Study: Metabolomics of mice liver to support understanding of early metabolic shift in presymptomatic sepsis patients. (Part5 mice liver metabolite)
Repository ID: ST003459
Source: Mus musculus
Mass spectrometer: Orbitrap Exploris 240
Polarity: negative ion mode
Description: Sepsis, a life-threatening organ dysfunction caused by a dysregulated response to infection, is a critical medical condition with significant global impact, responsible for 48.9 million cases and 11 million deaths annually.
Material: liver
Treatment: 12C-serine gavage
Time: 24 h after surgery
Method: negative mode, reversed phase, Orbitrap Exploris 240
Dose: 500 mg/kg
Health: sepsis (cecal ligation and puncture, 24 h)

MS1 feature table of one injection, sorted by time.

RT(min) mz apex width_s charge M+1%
7.95 754.740 5.9e4 26 - -
7.95 439.889 5.7e4 57 - -
7.95 498.785 4.2e4 13 - -
7.95 83.931 3.8e4 17 - -
7.95 598.780 3.8e4 25 - -
7.95 262.858 3.4e4 28 - -
7.96 438.099 1.9e5 3 - -
7.96 418.041 1.0e5 3 - -
7.96 407.169 8.0e4 3 - -
7.96 216.883 8.0e4 55 - -
7.96 524.776 3.5e4 21 - -
7.97 239.067 1.1e5 4 - -
7.97 180.067 6.7e4 3 - -
7.97 598.854 5.7e4 57 - -
7.97 619.767 5.1e4 30 - -
7.97 309.173 4.0e4 7 - -
7.97 392.894 3.6e4 13 - -
7.97 571.321 3.5e4 3 - -
8.00 435.206 8.0e4 3 - -
8.00 102.934 7.7e4 6 - -
8.00 676.797 7.1e4 69 - -
8.00 393.894 6.4e4 15 - -
8.00 474.193 3.4e4 19 - -
8.01 179.903 3.3e4 15 - -
8.02 195.139 1.2e5 3 - -
8.02 604.793 4.1e4 61 - -
8.02 330.899 4.1e4 30 - -
8.02 437.221 3.7e4 5 - -
8.02 414.851 3.6e4 9 - -
8.02 394.818 3.5e4 42 - -
8.03 618.764 1.9e5 78 - -
8.03 473.996 1.3e5 7 1 30
8.03 514.894 5.6e4 51 - -
8.03 343.893 3.2e4 45 - -
8.04 419.959 1.6e5 3 - -
8.04 194.082 9.1e4 3 - -
8.04 401.993 6.4e4 3 - -
8.04 548.798 5.4e4 68 - -
8.04 324.835 5.2e4 64 - -
8.04 325.907 4.7e4 48 - -
8.04 678.797 4.3e4 20 - -
8.05 243.160 1.4e5 3 - -
8.05 373.953 7.2e4 4 - -
8.05 219.951 6.9e4 9 - -
8.05 251.938 3.7e4 5 - -
8.06 170.910 5.5e4 47 - -
8.07 608.809 1.3e5 78 - -
8.07 223.901 9.7e4 18 - -
8.07 358.841 4.0e4 46 - -
8.07 318.872 3.6e4 32 - -
8.08 601.323 1.3e5 3 - -
8.08 435.206 9.0e4 3 - -
8.08 102.934 6.2e4 3 - -
8.08 468.816 3.9e4 9 - -
8.08 178.904 3.8e4 25 - -
8.09 375.843 6.6e4 57 - -
8.09 189.858 6.1e4 66 - -
8.09 294.954 5.3e4 51 - -
8.09 249.153 3.7e4 7 - -
8.11 334.010 1.5e5 3 - -
8.11 344.038 1.4e5 3 - -
8.11 382.012 1.0e5 3 - -
8.11 369.987 8.9e4 3 - -
8.12 170.871 2.1e5 76 - -
8.12 346.054 1.5e5 4 - -
8.12 336.026 1.3e5 4 - -
8.12 227.165 1.3e5 3 - -
8.12 362.049 9.8e4 3 - -
8.12 384.861 7.8e4 77 - -
8.12 394.085 7.1e4 3 - -
8.12 404.114 5.9e4 3 - -
8.12 338.022 4.4e4 3 - -
8.12 305.870 3.5e4 7 - -
8.12 617.767 3.3e4 40 - -
8.13 149.887 2.0e5 62 - -
8.14 411.306 1.2e5 3 - -
8.14 190.888 5.3e4 58 - -
8.14 669.750 3.9e4 29 - -
8.14 204.897 3.7e4 28 - -
8.16 102.933 5.9e4 4 - -
8.16 464.803 5.2e4 77 - -
8.16 126.874 4.3e4 42 - -
8.16 87.925 3.5e4 32 - -
8.16 690.749 3.5e4 5 - -
8.17 210.867 5.8e4 55 - -
8.17 436.132 4.7e4 59 - -
8.17 175.910 4.4e4 51 - -
8.17 576.862 4.3e4 28 - -
8.18 756.741 3.9e4 12 - -
8.19 236.929 1.3e5 64 - -
8.19 219.951 9.6e4 16 - -
8.19 223.900 8.8e4 11 - -
8.19 145.924 8.7e4 3 - -
8.19 180.906 7.6e4 51 - -
8.19 241.914 5.4e4 6 - -
8.19 212.921 5.0e4 26 - -
8.19 158.939 4.5e4 11 - -
8.19 127.942 4.5e4 16 - -
8.19 278.890 4.0e4 55 - -
8.19 165.894 4.0e4 22 - -
8.19 121.923 3.7e4 11 - -
8.19 288.937 3.5e4 16 - -
8.20 295.137 6.5e4 7 - -
8.20 601.762 6.4e4 72 1 40
8.20 724.703 6.1e4 49 - -
8.20 172.909 3.9e4 41 - -
8.20 357.922 3.5e4 36 - -
8.20 203.074 3.4e4 20 - -
8.22 792.690 9.2e4 68 1 42
8.22 239.903 8.3e4 73 - -
8.22 470.838 7.0e4 74 - -
8.22 622.707 6.3e4 26 - -
8.22 178.911 5.3e4 57 - -
8.22 437.221 5.1e4 8 - -
8.22 117.000 3.6e4 5 - -
8.22 146.884 3.5e4 11 - -
8.22 182.902 3.3e4 22 - -
8.22 481.792 3.3e4 6 - -
8.23 686.752 9.7e4 78 - -
8.23 411.881 6.0e4 79 - -
8.23 476.831 5.4e4 51 - -
8.23 414.851 3.5e4 7 - -
8.23 297.925 3.5e4 35 - -
8.23 248.922 3.4e4 7 - -
8.23 251.938 3.2e4 7 - -
8.23 306.908 3.2e4 16 - -
8.24 253.919 1.7e5 66 - -
8.24 404.846 1.6e5 80 - -
8.24 297.827 7.3e4 61 - -
8.24 102.933 6.8e4 7 - -
8.24 175.962 5.2e4 4 - -
8.24 598.779 3.5e4 9 - -
8.24 184.890 3.3e4 8 - -
8.25 150.877 1.3e5 57 - -
8.25 237.931 5.0e4 22 - -
8.25 541.824 4.5e4 52 - -
8.25 260.917 4.2e4 78 - -
8.25 188.888 3.9e4 7 - -
8.25 187.098 3.5e4 13 - -
8.26 222.950 8.3e4 22 - -
8.26 406.862 4.1e4 34 - -
8.26 89.941 3.3e4 16 - -
8.26 474.193 3.2e4 9 - -
8.27 470.979 2.2e5 3 - -
8.27 456.006 1.3e5 3 - -
8.27 525.989 1.0e5 3 - -
8.27 316.875 7.7e4 96 - -
8.27 362.941 5.7e4 47 - -
8.27 172.894 5.5e4 44 - -
8.28 183.848 2.2e5 55 - -
8.28 325.833 6.4e4 73 - -
8.28 204.018 5.4e4 55 - -
8.28 318.798 5.3e4 12 - -
8.28 672.780 3.6e4 65 - -
8.29 534.805 1.4e5 58 - -
8.29 446.906 6.3e4 63 - -
8.30 521.774 1.2e5 70 1 23
8.30 292.869 5.7e4 70 - -
8.30 257.176 5.3e4 3 - -
8.30 320.834 3.9e4 25 - -
8.30 283.137 3.8e4 5 - -
8.30 654.805 3.7e4 37 - -
8.30 100.953 3.6e4 11 - -
8.30 756.741 3.3e4 13 - -
8.30 519.778 3.3e4 17 - -
8.31 125.899 7.3e4 45 - -
8.31 339.807 5.9e4 34 - -
8.32 102.934 8.1e4 16 - -
8.32 205.014 6.3e4 70 - -
8.32 524.775 4.1e4 43 - -
8.32 209.919 3.9e4 14 - -
8.34 128.878 1.3e5 124 - -
8.34 378.918 1.0e5 65 - -
8.34 310.931 9.2e4 64 - -
8.34 245.887 6.9e4 57 - -
8.34 511.793 6.7e4 33 - -
8.34 155.897 5.1e4 7 - -
8.34 124.891 3.3e4 18 - -
8.34 117.000 3.2e4 5 - -
8.35 191.932 4.8e4 7 - -
8.35 669.749 3.6e4 8 - -
8.35 594.838 3.2e4 6 - -
8.36 119.908 2.2e5 38 - -
8.36 101.934 1.8e5 11 - -
8.36 163.847 1.2e5 47 - -
8.36 114.918 1.0e5 57 - -
8.36 121.905 8.8e4 5 - -
8.36 212.911 8.1e4 9 - -
8.36 184.856 7.5e4 5 - -
8.36 226.900 7.0e4 56 - -
8.36 241.914 5.6e4 8 - -
8.36 283.856 5.3e4 41 - -
8.36 358.841 4.9e4 28 - -
8.36 106.944 4.8e4 51 - -
8.36 198.932 4.5e4 81 - -
8.36 83.931 4.5e4 24 - -
8.36 223.951 4.0e4 15 - -
8.36 231.871 3.9e4 50 - -
8.36 418.846 3.6e4 7 - -
8.36 384.874 3.5e4 14 - -
8.36 285.853 3.5e4 8 - -
8.36 550.799 3.5e4 5 - -
8.36 146.884 3.4e4 13 - -
8.36 142.929 3.2e4 7 - -
8.37 243.890 1.9e5 61 - -
8.37 129.867 1.6e5 58 - -
8.37 143.935 1.5e5 66 - -
8.37 223.901 1.1e5 18 - -
8.37 123.878 9.4e4 58 - -
8.37 209.923 8.0e4 23 - -
8.37 146.935 6.1e4 49 - -
8.37 88.933 5.4e4 42 - -
8.37 446.161 5.2e4 13 - -
8.37 222.901 4.5e4 41 - -
8.37 398.887 3.5e4 64 - -
8.37 679.704 3.3e4 6 - -
8.38 476.776 1.7e5 106 - -
8.38 462.805 9.1e4 82 - -
8.38 271.929 7.7e4 60 - -
8.38 162.893 5.8e4 53 - -
8.38 250.884 5.3e4 28 - -
8.38 238.858 4.4e4 52 - -
8.38 556.720 3.6e4 59 - -
8.38 539.825 3.4e4 6 - -
8.38 204.897 3.2e4 28 - -
8.39 524.849 1.2e5 61 - -
8.39 443.831 1.1e5 77 - -
8.39 146.931 6.1e4 47 - -
8.39 657.750 5.0e4 71 - -
8.39 143.932 4.6e4 62 - -
8.39 573.788 4.3e4 26 - -
8.39 576.862 4.2e4 30 - -
8.39 263.866 3.7e4 30 - -
8.40 222.950 8.8e4 26 - -
8.40 219.950 8.5e4 10 - -
8.40 515.823 7.2e4 11 - -
8.40 498.785 6.1e4 6 - -
8.40 163.978 4.4e4 37 - -
8.41 316.801 6.2e4 70 - -
8.41 199.887 4.2e4 72 - -
8.41 147.939 3.5e4 62 - -
8.42 328.213 2.2e5 3 - -
8.42 173.909 6.8e4 60 - -
8.42 161.894 5.3e4 28 - -
8.42 207.931 4.9e4 63 - -
8.42 451.808 3.3e4 25 - -
8.44 209.834 1.0e5 52 - -
8.44 286.051 8.0e4 3 - -
8.44 134.895 7.9e4 36 - -
8.44 191.860 6.4e4 38 - -
8.44 175.961 4.5e4 13 - -
8.44 141.913 4.5e4 53 - -
8.44 270.971 3.5e4 43 - -
8.44 124.891 3.5e4 6 - -
8.45 473.836 7.7e4 78 - -
8.45 670.780 7.6e4 43 - -
8.45 206.855 6.0e4 53 - -
8.45 257.920 4.6e4 76 - -
8.46 207.976 6.5e4 42 - -
8.46 690.749 3.5e4 14 - -
8.46 417.849 3.2e4 25 - -
8.47 299.234 8.6e4 3 - -
8.47 324.881 5.2e4 54 - -
8.47 133.904 4.1e4 55 - -
8.47 251.938 3.7e4 29 - -
8.47 744.784 3.6e4 24 - -
8.47 538.826 3.3e4 8 - -
8.48 526.851 5.4e4 53 - -
8.48 414.851 3.5e4 14 - -
8.49 213.873 9.0e4 54 - -
8.49 507.876 3.6e4 14 - -
8.49 403.849 3.5e4 13 - -
8.49 217.872 3.4e4 36 - -
8.50 333.136 1.9e5 3 - -
8.50 615.041 6.2e4 3 - -
8.50 325.907 5.5e4 8 - -
8.51 350.125 1.8e5 3 - -
8.51 401.122 1.1e5 3 - -
8.51 479.066 6.2e4 3 - -
8.51 235.858 5.7e4 53 - -
8.51 469.111 4.5e4 3 - -
8.51 199.900 4.4e4 49 - -
8.51 158.939 3.8e4 30 - -
8.51 223.951 3.6e4 12 - -
8.51 766.695 3.2e4 12 - -
8.51 221.842 3.2e4 34 - -
8.52 142.914 2.2e5 49 - -
8.52 157.899 2.0e5 59 - -
8.52 279.906 1.9e5 52 - -
8.52 252.916 1.7e5 53 - -
8.52 133.907 1.7e5 55 - -
8.52 228.846 1.6e5 51 - -
8.52 240.872 1.3e5 54 - -
8.52 223.901 1.2e5 15 - -
8.52 161.850 1.2e5 44 - -
8.52 163.897 1.0e5 22 - -
8.52 242.887 8.6e4 36 - -
8.52 281.902 8.2e4 26 - -
8.52 656.715 8.1e4 51 - -
8.52 228.908 6.9e4 51 - -
8.52 183.856 6.6e4 13 - -
8.52 302.912 5.7e4 45 - -
8.52 165.844 5.5e4 25 - -
8.52 205.883 5.3e4 33 - -
8.52 556.764 5.0e4 72 - -
8.52 410.812 4.7e4 62 - -
8.52 127.942 4.6e4 22 - -
8.52 295.882 4.5e4 36 - -
8.52 305.870 4.4e4 14 - -
8.52 256.867 4.3e4 57 - -
8.53 388.874 1.3e5 67 - -
8.53 238.937 1.2e5 52 - -
8.53 102.934 7.9e4 8 - -
8.53 171.886 4.7e4 58 - -
8.53 349.903 4.2e4 38 - -
8.54 219.951 8.4e4 9 - -
8.54 353.849 6.4e4 50 - -
8.54 294.870 5.2e4 20 - -
8.54 660.824 5.1e4 61 - -
8.54 224.909 4.5e4 12 - -
8.54 402.851 3.2e4 7 - -
8.56 293.885 1.1e5 49 - -
8.56 176.909 9.1e4 55 - -
8.56 233.861 8.7e4 53 - -
8.56 433.128 8.3e4 5 - -
8.56 489.825 5.2e4 45 - -
8.56 556.817 4.9e4 39 - -
8.56 511.071 4.2e4 7 - -
8.56 212.921 3.9e4 16 - -
8.56 294.880 3.9e4 64 - -
8.56 519.778 3.9e4 18 - -
8.56 483.792 3.5e4 7 - -
8.56 390.872 3.4e4 30 - -
8.56 793.691 3.4e4 6 - -
8.57 349.836 1.7e5 61 - -
8.57 365.140 1.5e5 7 1 20
8.57 230.843 1.2e5 43 - -
8.57 443.083 6.6e4 5 - -
8.57 593.796 5.4e4 20 - -
8.57 486.786 5.0e4 37 - -
8.57 89.941 4.0e4 15 - -
8.57 496.790 3.9e4 53 - -
8.57 160.893 3.7e4 59 - -
8.57 579.059 3.6e4 6 - -
8.57 608.736 3.5e4 4 - -
8.57 647.046 3.4e4 7 - -
8.57 299.825 3.3e4 9 - -
8.58 158.908 2.1e5 57 - -
8.58 382.131 5.2e4 7 - -
8.58 103.920 4.8e4 43 - -
8.58 474.781 4.6e4 74 - -
8.58 505.801 4.2e4 59 - -
8.58 214.926 3.9e4 23 - -
8.58 171.879 3.8e4 49 - -
8.58 178.904 3.4e4 37 - -
8.58 218.868 3.4e4 5 - -
8.58 612.748 3.2e4 6 - -
8.59 169.925 2.2e5 59 - -
8.59 303.913 1.3e5 58 - -
8.59 219.951 9.5e4 5 - -
8.59 247.902 9.0e4 38 - -
8.59 209.919 4.9e4 3 - -
8.59 669.750 4.1e4 13 - -
8.59 124.891 4.0e4 12 - -
8.59 100.953 3.8e4 10 - -
8.59 187.873 3.4e4 4 - -
8.60 226.892 1.8e5 49 - -
8.60 91.912 1.3e5 59 - -
8.60 309.153 4.1e4 16 - -
8.61 688.753 7.0e4 26 - -
8.61 136.902 6.2e4 47 - -
8.61 544.818 4.9e4 17 - -
8.61 463.889 3.5e4 7 - -
8.62 233.155 6.0e4 3 - -
8.62 754.740 4.3e4 9 - -
8.62 274.960 3.6e4 7 - -
8.62 146.884 3.4e4 11 - -
8.63 620.764 1.1e5 76 - -
8.63 193.857 6.0e4 21 - -
8.63 269.877 5.8e4 39 - -
8.63 219.845 5.5e4 46 - -
8.63 216.870 3.9e4 9 - -
8.63 270.971 3.8e4 12 - -
8.63 187.889 3.4e4 26 - -
8.63 221.842 3.2e4 8 - -
8.64 611.717 3.4e4 37 - -
8.64 517.779 3.2e4 11 - -
8.65 592.837 7.3e4 61 - -
8.65 165.933 4.9e4 47 - -
8.65 458.862 4.3e4 17 - -
8.65 263.866 4.2e4 18 - -
8.65 406.862 4.1e4 14 - -
8.65 624.755 3.7e4 64 - -
8.65 616.768 3.6e4 12 - -
8.65 488.778 3.3e4 5 - -
8.67 223.901 1.1e5 9 - -
8.67 229.874 1.0e5 66 - -
8.67 93.909 5.1e4 57 - -
8.67 530.792 4.3e4 11 - -
8.67 541.823 3.6e4 13 - -
